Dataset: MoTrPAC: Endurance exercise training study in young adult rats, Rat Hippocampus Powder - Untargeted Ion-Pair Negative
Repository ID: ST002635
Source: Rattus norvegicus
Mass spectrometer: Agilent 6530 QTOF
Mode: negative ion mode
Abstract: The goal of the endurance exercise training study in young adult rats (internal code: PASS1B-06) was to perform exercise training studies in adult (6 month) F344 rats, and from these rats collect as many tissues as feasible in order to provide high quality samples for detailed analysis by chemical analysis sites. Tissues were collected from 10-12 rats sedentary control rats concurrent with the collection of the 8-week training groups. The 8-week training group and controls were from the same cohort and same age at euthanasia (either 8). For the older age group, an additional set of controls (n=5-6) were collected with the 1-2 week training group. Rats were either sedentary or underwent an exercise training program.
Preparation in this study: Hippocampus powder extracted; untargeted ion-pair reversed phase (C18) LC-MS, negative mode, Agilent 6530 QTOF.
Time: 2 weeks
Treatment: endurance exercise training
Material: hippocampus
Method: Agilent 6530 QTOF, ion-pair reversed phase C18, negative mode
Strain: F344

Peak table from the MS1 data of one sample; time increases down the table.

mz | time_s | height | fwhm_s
927.107 | 442 | 1.6e3 | 7
864.085 | 442 | 1.5e3 | 6
602.999 | 442 | 1.2e3 | 10
611.151 | 442 | 1.2e3 | 7
563.016 | 442 | 1.2e3 | 5
886.068 | 442 | 1.1e3 | 8
905.123 | 442 | 1.0e3 | 6
445.010 | 442 | 1.0e3 | 11
504.999 | 443 | 1.8e3 | 11
508.032 | 443 | 1.4e3 | 8
527.011 | 443 | 1.4e3 | 9
520.996 | 443 | 1.1e3 | 10
200.956 | 443 | 9.7e2 | 9
805.986 | 444 | 3.8e3 | 5
1065.992 | 444 | 3.1e3 | 8
966.000 | 444 | 2.8e3 | 5
119.036 | 444 | 2.6e3 | 5
1031.981 | 444 | 2.4e3 | 3
1017.974 | 444 | 1.7e3 | 4
587.004 | 444 | 1.3e3 | 9
1155.976 | 444 | 1.2e3 | 8
700.118 | 446 | 1.7e3 | 6
119.947 | 446 | 1.5e3 | 16
374.991 | 446 | 1.2e3 | 7
637.014 | 448 | 1.4e3 | 6
229.012 | 449 | 3.3e3 | 14
892.122 | 449 | 1.0e3 | 8
481.006 | 450 | 3.9e3 | 9
459.028 | 450 | 2.7e3 | 10
600.974 | 450 | 1.6e3 | 9
733.006 | 450 | 1.5e3 | 8
601.108 | 450 | 1.3e3 | 6
103.004 | 451 | 2.6e3 | 7
606.996 | 451 | 2.4e3 | 7
540.989 | 451 | 1.1e3 | 7
100.934 | 451 | 1.0e3 | 26
507.002 | 451 | 9.9e2 | 11
350.110 | 452 | 3.0e3 | 8
580.129 | 452 | 2.1e3 | 8
476.103 | 452 | 1.6e3 | 7
342.074 | 452 | 1.3e3 | 8
550.112 | 453 | 1.6e3 | 9
602.110 | 453 | 1.6e3 | 8
281.082 | 453 | 1.4e3 | 9
437.002 | 453 | 1.4e3 | 6
572.093 | 453 | 1.4e3 | 5
625.162 | 453 | 1.3e3 | 6
511.022 | 454 | 2.0e3 | 15
497.001 | 454 | 1.4e3 | 16
320.093 | 454 | 1.3e3 | 8
654.985 | 454 | 1.0e3 | 10
565.984 | 454 | 9.9e2 | 7
556.975 | 454 | 9.7e2 | 19
187.981 | 455 | 2.3e3 | 10
490.985 | 455 | 1.6e3 | 18
473.029 | 455 | 1.5e3 | 5
524.975 | 455 | 9.8e2 | 13
654.994 | 456 | 1.0e3 | 13
221.031 | 458 | 2.1e3 | 8
374.992 | 458 | 1.8e3 | 9
141.017 | 458 | 1.3e3 | 6
116.929 | 459 | 3.2e3 | 17
505.000 | 459 | 2.5e3 | 12
132.924 | 459 | 1.9e3 | 18
463.012 | 459 | 1.8e3 | 13
217.003 | 459 | 1.5e3 | 21
456.993 | 459 | 1.3e3 | 15
119.947 | 459 | 1.2e3 | 6
620.998 | 459 | 1.1e3 | 8
130.945 | 460 | 4.0e3 | 18
572.991 | 460 | 1.6e3 | 17
381.009 | 460 | 1.5e3 | 14
469.027 | 460 | 1.0e3 | 19
536.176 | 460 | 1.0e3 | 14
115.921 | 460 | 9.9e2 | 8
608.117 | 461 | 2.2e3 | 7
423.001 | 461 | 1.9e3 | 16
587.003 | 461 | 1.6e3 | 13
498.053 | 461 | 1.6e3 | 3
476.068 | 461 | 1.4e3 | 4
511.226 | 461 | 1.4e3 | 8
454.173 | 461 | 1.3e3 | 14
565.011 | 461 | 1.3e3 | 10
503.042 | 461 | 1.2e3 | 10
234.976 | 461 | 1.2e3 | 10
651.033 | 461 | 1.1e3 | 5
555.034 | 461 | 1.1e3 | 7
533.003 | 461 | 1.1e3 | 20
628.997 | 461 | 1.0e3 | 10
577.017 | 461 | 1.0e3 | 10
325.015 | 462 | 4.3e3 | 10
704.118 | 462 | 3.1e3 | 7
400.080 | 462 | 3.0e3 | 7
482.081 | 462 | 2.5e3 | 6
578.194 | 462 | 1.3e3 | 9
478.027 | 462 | 1.2e3 | 8
726.984 | 462 | 9.7e2 | 5
585.044 | 463 | 4.1e3 | 8
607.025 | 463 | 3.7e3 | 8
660.111 | 463 | 3.0e3 | 8
682.136 | 463 | 2.4e3 | 5
303.033 | 463 | 1.8e3 | 7
498.981 | 463 | 1.8e3 | 15
986.131 | 463 | 1.1e3 | 5
522.228 | 463 | 1.0e3 | 4
617.015 | 463 | 9.9e2 | 8
520.997 | 464 | 3.6e3 | 10
563.015 | 464 | 2.3e3 | 7
563.059 | 464 | 2.2e3 | 8
473.146 | 464 | 1.8e3 | 8
358.947 | 464 | 1.7e3 | 9
214.181 | 464 | 1.4e3 | 15
920.140 | 464 | 1.3e3 | 7
622.990 | 464 | 1.1e3 | 15
496.193 | 464 | 1.1e3 | 14
905.012 | 464 | 1.0e3 | 9
666.995 | 464 | 1.0e3 | 11
407.020 | 464 | 9.9e2 | 10
580.989 | 464 | 9.7e2 | 24
363.008 | 465 | 3.8e3 | 8
438.994 | 465 | 3.1e3 | 9
445.009 | 465 | 3.1e3 | 13
603.000 | 465 | 2.4e3 | 9
527.012 | 465 | 2.3e3 | 12
801.063 | 465 | 1.9e3 | 9
639.003 | 465 | 1.5e3 | 8
867.058 | 465 | 1.5e3 | 7
845.069 | 465 | 1.5e3 | 6
428.057 | 465 | 1.3e3 | 10
584.995 | 465 | 1.2e3 | 10
823.044 | 466 | 2.1e3 | 8
1033.988 | 466 | 1.9e3 | 20
711.024 | 466 | 1.8e3 | 7
356.992 | 466 | 1.6e3 | 7
660.988 | 466 | 1.3e3 | 7
889.042 | 466 | 1.3e3 | 9
942.998 | 466 | 1.2e3 | 4
429.020 | 467 | 3.6e3 | 8
535.983 | 467 | 1.2e3 | 5
451.002 | 468 | 3.3e3 | 6
1040.039 | 468 | 2.9e3 | 26
733.013 | 468 | 1.3e3 | 6
168.991 | 470 | 1.2e3 | 11
338.988 | 470 | 1.1e3 | 9
865.067 | 471 | 2.9e3 | 6
268.917 | 471 | 2.5e3 | 12
797.019 | 471 | 2.0e3 | 7
627.019 | 471 | 1.7e3 | 10
627.064 | 471 | 1.7e3 | 5
967.018 | 471 | 1.5e3 | 7
724.996 | 471 | 1.2e3 | 8
536.988 | 471 | 1.1e3 | 7
343.999 | 471 | 1.1e3 | 6
861.026 | 472 | 4.0e3 | 7
429.988 | 472 | 3.7e3 | 7
553.046 | 472 | 2.7e3 | 8
502.999 | 472 | 2.6e3 | 8
471.039 | 472 | 2.6e3 | 7
775.036 | 472 | 2.5e3 | 5
509.018 | 472 | 2.1e3 | 7
511.037 | 472 | 1.9e3 | 8
1121.052 | 472 | 1.8e3 | 6
465.024 | 472 | 1.8e3 | 5
690.017 | 472 | 1.7e3 | 8
524.980 | 472 | 1.6e3 | 7
528.016 | 472 | 1.6e3 | 4
547.025 | 472 | 1.4e3 | 5
1049.025 | 472 | 1.4e3 | 5
702.133 | 472 | 1.3e3 | 6
1099.067 | 472 | 1.2e3 | 6
96.970 | 472 | 1.2e3 | 10
492.063 | 472 | 1.2e3 | 6
1116.003 | 472 | 1.1e3 | 15
1143.033 | 472 | 1.0e3 | 7
945.039 | 472 | 1.0e3 | 6
966.004 | 472 | 1.0e3 | 17
428.017 | 472 | 9.8e2 | 5
420.999 | 473 | 4.9e3 | 8
422.955 | 473 | 4.5e3 | 7
767.021 | 473 | 2.5e3 | 7
1185.055 | 473 | 2.5e3 | 6
423.968 | 473 | 2.4e3 | 6
1031.031 | 473 | 2.2e3 | 5
685.010 | 473 | 2.2e3 | 8
1163.077 | 473 | 2.2e3 | 7
789.004 | 473 | 2.0e3 | 7
745.031 | 473 | 1.8e3 | 7
1036.035 | 473 | 1.5e3 | 6
769.987 | 473 | 1.5e3 | 10
946.002 | 473 | 1.4e3 | 6
530.994 | 473 | 1.3e3 | 6
1033.997 | 473 | 1.1e3 | 6
442.982 | 473 | 1.1e3 | 9
907.093 | 473 | 1.1e3 | 5
939.999 | 473 | 9.8e2 | 21
1189.099 | 473 | 9.6e2 | 5
691.028 | 474 | 3.6e3 | 7
405.031 | 474 | 3.4e3 | 7
1009.049 | 474 | 2.3e3 | 6
1113.037 | 474 | 2.3e3 | 7
706.992 | 474 | 1.9e3 | 7
1037.043 | 474 | 1.6e3 | 5
1135.023 | 474 | 1.2e3 | 12
1053.007 | 474 | 1.2e3 | 6
560.198 | 474 | 1.1e3 | 6
703.006 | 474 | 1.0e3 | 8
1091.053 | 474 | 9.8e2 | 8
520.980 | 474 | 9.7e2 | 6
427.013 | 475 | 2.9e3 | 6
1100.044 | 475 | 2.1e3 | 8
748.006 | 475 | 1.5e3 | 7
713.012 | 475 | 1.2e3 | 6
606.984 | 475 | 1.1e3 | 7
440.965 | 475 | 9.7e2 | 5
302.003 | 476 | 1.3e3 | 6
709.032 | 478 | 1.3e3 | 7
1049.095 | 479 | 4.1e3 | 4
1041.050 | 479 | 2.8e3 | 6
1072.069 | 479 | 1.8e3 | 7
718.045 | 479 | 1.6e3 | 4
268.903 | 479 | 1.2e3 | 5
78.959 | 479 | 1.2e3 | 10
622.051 | 480 | 4.5e3 | 6
1087.046 | 480 | 2.9e3 | 6
532.023 | 480 | 2.5e3 | 6
517.013 | 480 | 2.5e3 | 6
802.007 | 480 | 1.7e3 | 6
739.014 | 480 | 1.6e3 | 6
607.041 | 481 | 4.5e3 | 9
1065.601 | 481 | 2.9e3 | 5
1076.591 | 481 | 2.7e3 | 5
955.928 | 481 | 2.3e3 | 6
461.955 | 481 | 2.1e3 | 5
444.994 | 481 | 2.0e3 | 6
749.058 | 481 | 1.8e3 | 5
410.016 | 481 | 1.7e3 | 5
895.068 | 481 | 1.4e3 | 8
1098.083 | 481 | 1.4e3 | 5
891.585 | 481 | 1.3e3 | 4
1140.046 | 481 | 1.3e3 | 7
468.988 | 481 | 1.2e3 | 5
907.087 | 481 | 1.1e3 | 6
1033.939 | 481 | 1.1e3 | 6
1058.598 | 481 | 1.0e3 | 5
1105.058 | 481 | 1.0e3 | 5
903.573 | 481 | 1.0e3 | 4
431.997 | 482 | 3.8e3 | 6
797.092 | 482 | 3.8e3 | 6
1080.610 | 482 | 3.6e3 | 4
1084.094 | 482 | 3.2e3 | 5
910.081 | 482 | 2.9e3 | 5
460.000 | 482 | 2.2e3 | 5
913.565 | 482 | 1.9e3 | 5
826.011 | 482 | 1.7e3 | 6
348.069 | 482 | 1.5e3 | 6
921.071 | 482 | 1.5e3 | 4
830.014 | 482 | 1.4e3 | 6
349.027 | 482 | 1.2e3 | 6
1145.119 | 482 | 1.2e3 | 5
541.995 | 482 | 1.1e3 | 4
854.012 | 482 | 1.1e3 | 5
933.258 | 482 | 1.1e3 | 5
1091.600 | 483 | 2.2e3 | 5
466.014 | 483 | 2.1e3 | 6
899.092 | 483 | 2.0e3 | 5
1113.089 | 483 | 1.2e3 | 4
1193.055 | 483 | 1.1e3 | 5
734.081 | 485 | 1.5e3 | 6
755.066 | 486 | 1.1e3 | 7
830.054 | 486 | 1.1e3 | 6
852.038 | 487 | 1.4e3 | 7
482.007 | 487 | 9.8e2 | 5
699.074 | 488 | 2.1e3 | 8
532.006 | 488 | 1.1e3 | 7
469.012 | 488 | 1.1e3 | 6
721.056 | 489 | 1.7e3 | 9
1041.040 | 492 | 1.0e3 | 15
480.985 | 493 | 1.0e3 | 23
119.036 | 493 | 9.7e2 | 6
554.206 | 494 | 1.9e3 | 7
422.997 | 494 | 1.3e3 | 22
381.010 | 494 | 1.1e3 | 12
587.004 | 497 | 1.1e3 | 11
545.014 | 497 | 1.1e3 | 22
611.144 | 498 | 1.2e3 | 21
249.008 | 498 | 1.0e3 | 5
134.048 | 499 | 1.8e3 | 5
658.259 | 500 | 1.4e3 | 9
116.928 | 500 | 1.0e3 | 12
356.102 | 501 | 1.3e3 | 6
797.129 | 501 | 1.0e3 | 11
507.975 | 501 | 9.9e2 | 20
519.050 | 502 | 1.3e3 | 6
130.944 | 503 | 1.6e3 | 13
469.024 | 503 | 1.1e3 | 17
505.002 | 506 | 1.2e3 | 16
1051.947 | 508 | 1.0e3 | 16
1101.117 | 509 | 2.1e3 | 4
666.101 | 509 | 2.0e3 | 10
781.132 | 509 | 1.7e3 | 6
1107.129 | 509 | 1.6e3 | 13
507.019 | 509 | 1.5e3 | 14
529.005 | 509 | 1.5e3 | 4
795.060 | 509 | 1.4e3 | 14
450.041 | 510 | 4.8e3 | 16
1056.183 | 510 | 4.2e3 | 12
1070.648 | 510 | 3.5e3 | 9
888.632 | 510 | 3.2e3 | 10
63.616 | 510 | 2.5e3 | 8
526.026 | 510 | 2.4e3 | 7
670.092 | 510 | 1.9e3 | 12
1013.162 | 510 | 1.9e3 | 8
1097.105 | 510 | 1.8e3 | 11
64.746 | 510 | 1.8e3 | 7
749.037 | 510 | 1.7e3 | 10
576.074 | 510 | 1.2e3 | 11
472.084 | 510 | 1.1e3 | 11
1035.143 | 510 | 1.1e3 | 6
130.649 | 510 | 1.1e3 | 6
1074.657 | 510 | 1.0e3 | 9
1059.156 | 511 | 3.7e3 | 8
63.454 | 511 | 3.1e3 | 8
793.046 | 511 | 2.5e3 | 10
885.622 | 511 | 2.4e3 | 9
81.871 | 511 | 2.2e3 | 6
62.227 | 511 | 2.0e3 | 8
897.117 | 511 | 1.9e3 | 10
91.889 | 511 | 1.7e3 | 7
63.373 | 511 | 1.6e3 | 8
107.576 | 511 | 1.4e3 | 5
108.632 | 511 | 1.3e3 | 5
63.562 | 511 | 1.0e3 | 7
1099.098 | 511 | 1.0e3 | 10
798.101 | 511 | 9.8e2 | 13
60.117 | 512 | 4.2e3 | 6
60.038 | 512 | 4.0e3 | 5
124.246 | 512 | 3.9e3 | 5
59.803 | 512 | 3.6e3 | 7
60.066 | 512 | 3.2e3 | 5
79.267 | 512 | 3.1e3 | 6
89.744 | 512 | 3.0e3 | 5
61.168 | 512 | 3.0e3 | 6
79.209 | 512 | 2.9e3 | 5
80.565 | 512 | 2.7e3 | 5
61.010 | 512 | 2.1e3 | 5
79.387 | 512 | 2.0e3 | 4
102.173 | 512 | 1.9e3 | 7
80.685 | 512 | 1.9e3 | 5
707.136 | 512 | 1.8e3 | 9
100.679 | 512 | 1.8e3 | 7
75.179 | 512 | 1.7e3 | 4
124.182 | 512 | 1.7e3 | 5
60.786 | 512 | 1.6e3 | 5
102.303 | 512 | 1.5e3 | 4
90.815 | 512 | 1.5e3 | 6
90.768 | 512 | 1.5e3 | 5
79.443 | 512 | 1.5e3 | 8
74.275 | 512 | 1.4e3 | 4
74.189 | 512 | 1.4e3 | 4
103.678 | 512 | 1.4e3 | 7
61.380 | 512 | 1.1e3 | 5
51.300 | 512 | 1.1e3 | 6
505.047 | 512 | 1.1e3 | 11
59.908 | 513 | 4.4e3 | 5
60.010 | 513 | 4.0e3 | 5
59.881 | 513 | 3.6e3 | 7
61.697 | 513 | 3.4e3 | 8
61.062 | 513 | 3.2e3 | 7
61.115 | 513 | 3.2e3 | 7
79.328 | 513 | 2.9e3 | 5
61.221 | 513 | 2.7e3 | 6
89.836 | 513 | 2.5e3 | 4
80.625 | 513 | 2.5e3 | 6
100.808 | 513 | 2.5e3 | 4
100.743 | 513 | 2.4e3 | 5
89.651 | 513 | 2.3e3 | 7
80.507 | 513 | 2.2e3 | 7
558.065 | 513 | 2.1e3 | 9
319.038 | 513 | 1.9e3 | 8
91.795 | 513 | 1.9e3 | 5
124.457 | 513 | 1.8e3 | 5
100.874 | 513 | 1.8e3 | 4
78.960 | 513 | 1.8e3 | 11
102.239 | 513 | 1.8e3 | 4
79.151 | 513 | 1.7e3 | 5
106.583 | 513 | 1.6e3 | 6
62.387 | 513 | 1.6e3 | 6
80.447 | 513 | 1.6e3 | 5
60.746 | 513 | 1.6e3 | 6
60.826 | 513 | 1.5e3 | 5
96.969 | 513 | 1.4e3 | 12
60.168 | 513 | 1.4e3 | 5
91.748 | 513 | 1.3e3 | 6
89.932 | 513 | 1.3e3 | 6
89.790 | 513 | 1.2e3 | 4
127.288 | 513 | 1.2e3 | 5
125.941 | 513 | 1.1e3 | 5
128.501 | 513 | 1.1e3 | 5
62.973 | 513 | 1.0e3 | 6
75.310 | 513 | 1.0e3 | 4
